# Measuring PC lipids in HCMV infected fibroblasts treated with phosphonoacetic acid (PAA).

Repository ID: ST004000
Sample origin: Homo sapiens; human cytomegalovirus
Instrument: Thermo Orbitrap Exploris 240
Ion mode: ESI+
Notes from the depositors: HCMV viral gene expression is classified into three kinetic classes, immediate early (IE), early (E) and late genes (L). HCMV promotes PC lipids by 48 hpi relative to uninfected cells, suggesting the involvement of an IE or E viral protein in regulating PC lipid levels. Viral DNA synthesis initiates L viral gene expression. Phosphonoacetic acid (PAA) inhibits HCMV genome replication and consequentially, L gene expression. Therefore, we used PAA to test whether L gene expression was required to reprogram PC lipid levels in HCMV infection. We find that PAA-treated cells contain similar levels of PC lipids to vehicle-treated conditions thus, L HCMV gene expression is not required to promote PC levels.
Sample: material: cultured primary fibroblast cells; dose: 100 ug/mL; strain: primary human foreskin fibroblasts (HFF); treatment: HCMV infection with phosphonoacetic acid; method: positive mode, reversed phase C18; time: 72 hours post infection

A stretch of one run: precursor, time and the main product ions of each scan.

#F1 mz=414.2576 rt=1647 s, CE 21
peakList <- data.frame(masses = c(189.016, 301.141, 302.144),
  heights = c(21, 59, 100))

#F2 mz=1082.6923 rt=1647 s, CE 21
peakList <- data.frame(masses = c(200.053, 205.123, 219.174, 415.172, 471.238, 563.227, 619.289, 675.353, 729.288, 731.414, 732.114, 732.420, 785.348, 787.476, 841.412, 843.537, 897.473, 956.175, 1082.693),
  heights = c(2, 3, 8, 3, 3, 36, 20, 32, 16, 36, 2, 3, 4, 17, 4, 4, 3, 2, 100))

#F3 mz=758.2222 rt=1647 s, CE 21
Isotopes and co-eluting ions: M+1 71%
peakList <- data.frame(masses = c(103.981, 121.983, 149.045, 174.173, 181.994, 184.074, 221.084, 225.043, 238.820, 239.095, 281.050, 299.062, 341.018, 355.070, 359.028, 389.879, 415.037, 429.088, 438.254, 458.832, 496.804, 503.107, 510.448, 531.633, 532.770, 758.221),
  heights = c(2, 3, 7, 3, 3, 14, 8, 6, 3, 8, 13, 24, 7, 13, 14, 2, 16, 15, 3, 3, 3, 11, 3, 3, 3, 100))

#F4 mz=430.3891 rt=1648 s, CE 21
peakList <- data.frame(masses = c(60.081, 158.964, 311.293, 430.386),
  heights = c(100, 93, 9, 27))

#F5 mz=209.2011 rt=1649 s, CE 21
peakList <- data.frame(masses = c(135.080, 149.023, 150.027, 167.034, 191.070, 209.201),
  heights = c(1, 30, 1, 5, 1, 100))

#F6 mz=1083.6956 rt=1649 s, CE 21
peakList <- data.frame(masses = c(209.868, 330.029, 539.176, 563.226, 564.231, 580.136, 618.661, 619.289, 620.291, 667.658, 675.352, 676.353, 697.192, 729.287, 730.295, 731.412, 732.416, 788.481, 801.964, 887.714, 908.349, 957.369, 1083.696),
  heights = c(6, 7, 7, 18, 19, 7, 7, 8, 13, 6, 10, 8, 7, 13, 11, 12, 33, 15, 7, 7, 8, 7, 100))

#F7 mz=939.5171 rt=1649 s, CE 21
peakList <- data.frame(masses = c(106.129, 156.959, 163.104, 203.085, 413.267, 935.825),
  heights = c(16, 17, 17, 100, 76, 18))

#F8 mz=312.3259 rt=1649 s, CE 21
peakList <- data.frame(masses = c(81.105, 180.007, 244.072, 312.326),
  heights = c(1, 1, 1, 100))

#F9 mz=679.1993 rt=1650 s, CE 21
peakList <- data.frame(masses = c(323.050, 413.266, 455.034, 515.008, 567.469, 679.201),
  heights = c(7, 100, 7, 5, 6, 34))

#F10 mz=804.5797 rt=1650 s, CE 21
peakList <- data.frame(masses = c(301.141, 302.145, 413.266, 414.270),
  heights = c(5, 2, 100, 98))

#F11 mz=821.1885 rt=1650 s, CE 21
peakList <- data.frame(masses = c(90.885, 96.082, 109.901, 135.822, 142.842, 158.964, 186.920, 286.210, 303.935, 318.209, 413.266, 429.240, 430.243, 498.913),
  heights = c(18, 19, 18, 24, 19, 29, 17, 18, 21, 21, 100, 54, 52, 18))

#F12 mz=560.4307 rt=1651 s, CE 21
peakList <- data.frame(masses = c(73.981, 158.964, 168.960, 170.154, 377.723, 398.248, 413.265, 424.896, 502.870),
  heights = c(22, 100, 21, 88, 23, 21, 24, 34, 21))

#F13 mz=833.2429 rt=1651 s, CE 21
peakList <- data.frame(masses = c(118.121, 123.855, 158.964, 174.042, 190.124, 201.833, 205.810, 239.097, 240.095, 299.061, 351.948, 355.070, 356.071, 414.270, 429.091, 560.872, 823.267, 833.240),
  heights = c(9, 10, 11, 8, 9, 9, 10, 11, 12, 13, 10, 44, 33, 12, 13, 12, 9, 100))

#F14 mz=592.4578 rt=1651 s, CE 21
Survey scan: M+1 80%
peakList <- data.frame(masses = c(64.078, 102.128, 153.007, 223.197, 262.259, 306.010, 531.298),
  heights = c(53, 100, 43, 43, 47, 45, 44))

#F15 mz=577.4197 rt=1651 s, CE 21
peakList <- data.frame(masses = c(62.016, 65.077, 88.112, 89.116, 107.967, 158.964, 196.071, 425.174, 577.421),
  heights = c(16, 13, 100, 24, 16, 15, 13, 19, 27))

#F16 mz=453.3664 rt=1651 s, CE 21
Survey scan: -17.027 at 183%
peakList <- data.frame(masses = c(60.081, 61.084, 93.060, 185.171, 310.694, 333.373, 439.830),
  heights = c(100, 19, 11, 12, 12, 13, 15))

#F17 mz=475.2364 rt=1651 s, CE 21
peakList <- data.frame(masses = c(85.076, 100.029, 204.981, 214.799, 317.105, 333.402, 335.116, 353.127, 369.828, 475.236),
  heights = c(29, 18, 21, 19, 31, 20, 100, 42, 19, 96))

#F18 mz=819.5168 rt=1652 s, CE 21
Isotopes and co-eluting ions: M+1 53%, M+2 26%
peakList <- data.frame(masses = c(102.896, 128.173, 203.086, 429.240, 539.387, 629.097),
  heights = c(8, 10, 42, 100, 9, 10))

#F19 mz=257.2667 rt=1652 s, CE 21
peakList <- data.frame(masses = c(104.106, 186.189, 195.013, 196.004, 257.267),
  heights = c(1, 1, 2, 1, 100))

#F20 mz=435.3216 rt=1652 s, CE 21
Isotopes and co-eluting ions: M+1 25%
peakList <- data.frame(masses = c(55.072, 66.950, 149.024, 168.148, 310.780, 328.760, 392.289),
  heights = c(58, 53, 84, 56, 57, 56, 100))

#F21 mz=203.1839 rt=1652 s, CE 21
peakList <- data.frame(masses = c(47.957, 57.062, 94.086, 131.025, 138.064, 171.157, 185.172, 203.181),
  heights = c(52, 39, 40, 45, 44, 85, 100, 61))

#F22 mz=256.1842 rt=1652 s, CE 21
peakList <- data.frame(masses = c(194.009, 256.184),
  heights = c(5, 100))

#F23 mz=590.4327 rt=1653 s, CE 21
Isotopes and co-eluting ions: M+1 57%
peakList <- data.frame(masses = c(102.128, 103.131, 156.190, 316.352),
  heights = c(100, 27, 9, 10))

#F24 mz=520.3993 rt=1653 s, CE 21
peakList <- data.frame(masses = c(105.137, 105.975, 130.122, 133.086, 187.942, 205.128, 221.858, 321.064, 399.486, 451.933),
  heights = c(65, 78, 64, 100, 64, 74, 71, 83, 73, 73))

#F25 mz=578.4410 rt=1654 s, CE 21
peakList <- data.frame(masses = c(88.112, 89.115, 139.043, 209.168),
  heights = c(100, 38, 25, 35))

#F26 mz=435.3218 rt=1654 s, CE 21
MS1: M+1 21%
peakList <- data.frame(masses = c(89.898, 113.132, 119.973, 133.931, 145.084, 149.024, 150.983, 164.920, 193.096, 219.177, 304.815, 328.937, 330.022, 391.284),
  heights = c(57, 75, 49, 52, 52, 100, 63, 58, 49, 52, 56, 54, 50, 84))

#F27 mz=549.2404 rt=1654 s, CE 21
peakList <- data.frame(masses = c(59.053, 60.081, 73.885, 74.026, 103.923, 109.043, 171.081, 413.265, 490.315, 493.173, 549.237),
  heights = c(21, 54, 18, 18, 19, 20, 18, 45, 21, 37, 100))

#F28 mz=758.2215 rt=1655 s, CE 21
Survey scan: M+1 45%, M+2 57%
peakList <- data.frame(masses = c(149.045, 158.964, 184.073, 202.089, 217.954, 281.052, 282.052, 299.062, 300.063, 341.019, 355.072, 356.071, 359.029, 360.030, 415.034, 416.037, 430.089, 504.108),
  heights = c(41, 21, 100, 30, 17, 41, 36, 94, 27, 20, 23, 29, 45, 34, 21, 40, 41, 43))

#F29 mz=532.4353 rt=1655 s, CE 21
peakList <- data.frame(masses = c(57.946, 63.907, 87.947, 108.940, 115.106, 142.123, 287.925, 312.192, 315.692, 359.742, 429.300),
  heights = c(19, 20, 19, 22, 18, 100, 20, 19, 19, 19, 19))

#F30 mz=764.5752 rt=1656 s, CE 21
peakList <- data.frame(masses = c(102.128, 110.095, 124.040, 158.964, 202.089, 306.953, 443.934, 519.841, 723.169, 764.572),
  heights = c(100, 7, 7, 7, 11, 6, 6, 6, 7, 32))

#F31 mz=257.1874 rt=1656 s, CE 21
peakList <- data.frame(masses = c(51.967, 51.983, 84.117, 169.924, 195.012, 208.908, 257.188),
  heights = c(2, 2, 2, 2, 4, 2, 100))

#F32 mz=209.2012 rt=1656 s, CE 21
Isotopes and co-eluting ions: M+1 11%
peakList <- data.frame(masses = c(67.088, 125.165, 149.023, 150.027, 154.830),
  heights = c(48, 41, 41, 100, 48))

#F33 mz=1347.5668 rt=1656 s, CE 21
peakList <- data.frame(masses = c(180.857, 452.311, 636.110, 766.750, 896.081, 1166.533),
  heights = c(88, 78, 84, 78, 93, 100))

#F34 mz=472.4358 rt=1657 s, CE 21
peakList <- data.frame(masses = c(56.947, 57.916, 69.947, 73.938, 80.948, 102.128, 167.200, 318.963, 325.925, 437.814),
  heights = c(19, 18, 21, 21, 25, 100, 22, 19, 22, 22))

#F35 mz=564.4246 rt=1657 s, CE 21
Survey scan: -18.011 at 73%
peakList <- data.frame(masses = c(74.097, 157.964, 167.936, 371.779, 418.376, 443.876, 522.338),
  heights = c(100, 62, 59, 63, 73, 58, 72))

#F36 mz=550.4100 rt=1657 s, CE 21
peakList <- data.frame(masses = c(80.948, 84.918, 158.964, 160.010, 214.094, 247.163, 248.306, 324.244, 426.711, 443.531),
  heights = c(100, 62, 71, 48, 49, 57, 54, 56, 54, 47))

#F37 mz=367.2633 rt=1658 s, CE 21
peakList <- data.frame(masses = c(94.967, 117.116, 117.130, 161.096, 203.085, 226.068, 252.993, 255.139, 284.295, 285.298, 311.200, 367.263),
  heights = c(2, 3, 2, 3, 12, 3, 3, 5, 10, 19, 5, 100))

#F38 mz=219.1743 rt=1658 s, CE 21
peakList <- data.frame(masses = c(56.918, 65.938, 97.103, 177.091, 219.174),
  heights = c(2, 2, 2, 2, 100))

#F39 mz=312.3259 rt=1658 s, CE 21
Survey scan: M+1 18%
peakList <- data.frame(masses = c(96.966, 192.780, 203.085, 224.886, 262.033, 267.966, 275.168, 312.326),
  heights = c(1, 1, 7, 1, 1, 1, 1, 100))

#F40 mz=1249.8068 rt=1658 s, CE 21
peakList <- data.frame(masses = c(276.045, 323.830, 468.879, 547.994, 611.918, 637.152, 714.848, 999.371),
  heights = c(61, 64, 73, 69, 62, 62, 73, 100))

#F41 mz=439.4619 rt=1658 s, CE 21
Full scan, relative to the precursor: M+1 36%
peakList <- data.frame(masses = c(163.852, 285.083, 366.374, 383.268),
  heights = c(84, 93, 100, 92))

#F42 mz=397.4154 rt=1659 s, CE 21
peakList <- data.frame(masses = c(51.452, 56.312, 95.491, 96.590, 99.043, 374.350),
  heights = c(100, 79, 98, 81, 99, 97))

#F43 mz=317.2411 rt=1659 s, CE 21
peakList <- data.frame(masses = c(55.976, 102.127, 104.029, 181.002, 223.787, 239.743, 299.162, 301.259),
  heights = c(16, 100, 17, 15, 14, 16, 23, 17))

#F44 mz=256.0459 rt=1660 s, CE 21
peakList <- data.frame(masses = c(88.076, 194.009, 256.046),
  heights = c(10, 64, 100))

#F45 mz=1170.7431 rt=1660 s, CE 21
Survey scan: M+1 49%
peakList <- data.frame(masses = c(138.115, 203.086, 219.175, 236.842, 237.112, 293.175, 442.697, 817.765, 819.469, 875.528, 985.525, 1013.840, 1123.500, 1153.719, 1170.744),
  heights = c(5, 26, 5, 5, 51, 59, 6, 7, 12, 10, 8, 7, 6, 13, 100))

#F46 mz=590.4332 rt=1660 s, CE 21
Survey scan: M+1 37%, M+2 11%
peakList <- data.frame(masses = c(102.128, 103.131, 107.978, 377.893, 437.727, 460.987),
  heights = c(100, 30, 27, 29, 27, 30))

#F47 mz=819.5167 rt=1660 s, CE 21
peakList <- data.frame(masses = c(203.086, 203.097, 268.216, 388.128, 429.240, 499.428, 627.354, 641.590, 691.191),
  heights = c(100, 17, 17, 18, 26, 17, 17, 18, 17))

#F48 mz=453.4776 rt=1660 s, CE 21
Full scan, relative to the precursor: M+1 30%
peakList <- data.frame(masses = c(60.081, 86.077, 109.139, 214.831),
  heights = c(100, 62, 70, 70))

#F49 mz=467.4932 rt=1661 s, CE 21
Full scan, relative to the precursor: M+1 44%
peakList <- data.frame(masses = c(55.076, 74.097, 75.100, 102.128, 113.935, 153.993, 171.134, 189.133, 316.100, 439.113),
  heights = c(43, 77, 41, 100, 40, 38, 40, 42, 41, 41))

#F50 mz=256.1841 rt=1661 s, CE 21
peakList <- data.frame(masses = c(194.009, 256.184),
  heights = c(7, 100))

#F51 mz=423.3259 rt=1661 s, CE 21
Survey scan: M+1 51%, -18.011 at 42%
peakList <- data.frame(masses = c(114.924, 154.919, 277.804, 325.685, 423.326),
  heights = c(3, 4, 3, 3, 100))
